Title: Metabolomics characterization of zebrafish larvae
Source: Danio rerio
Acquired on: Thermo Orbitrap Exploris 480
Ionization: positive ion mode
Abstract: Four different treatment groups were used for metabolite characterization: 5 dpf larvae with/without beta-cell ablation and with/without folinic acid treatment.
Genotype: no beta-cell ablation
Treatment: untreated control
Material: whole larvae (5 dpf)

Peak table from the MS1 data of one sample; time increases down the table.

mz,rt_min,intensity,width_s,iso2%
413.305,2.26,1.1e5,3,-
458.311,2.26,9.8e4,5,-
329.215,2.26,9.5e4,8,-
484.364,2.26,9.0e4,3,-
555.297,2.27,5.7e5,6,78
342.227,2.27,4.8e5,7,-
475.339,2.27,4.7e5,6,-
269.086,2.27,3.8e5,6,-
311.222,2.27,3.2e5,18,-
221.117,2.27,3.1e5,6,-
293.175,2.27,3.0e5,11,-
279.195,2.27,2.5e5,11,-
237.112,2.27,2.4e5,6,-
209.117,2.27,2.2e5,14,-
265.180,2.27,2.0e5,12,-
255.196,2.27,2.0e5,12,-
236.128,2.27,1.5e5,5,-
239.201,2.27,1.3e5,9,-
621.400,2.27,1.3e5,7,-
299.222,2.27,1.3e5,12,-
298.201,2.27,1.2e5,9,-
431.068,2.27,1.1e5,4,-
301.216,2.27,1.0e5,5,-
340.211,2.27,1.0e5,7,-
149.023,2.27,9.9e4,5,-
313.159,2.27,9.8e4,3,-
161.096,2.27,9.8e4,7,-
337.237,2.27,9.7e4,12,-
356.243,2.27,9.2e4,10,-
343.169,2.27,9.0e4,4,-
553.342,2.28,6.6e5,6,-
372.128,2.28,5.7e5,9,-
294.206,2.28,5.6e5,5,-
389.112,2.28,4.1e5,6,-
564.356,2.28,2.9e5,6,-
358.223,2.28,2.6e5,8,-
293.211,2.28,2.2e5,15,-
237.185,2.28,2.2e5,12,-
229.079,2.28,1.9e5,5,-
345.185,2.28,1.8e5,9,-
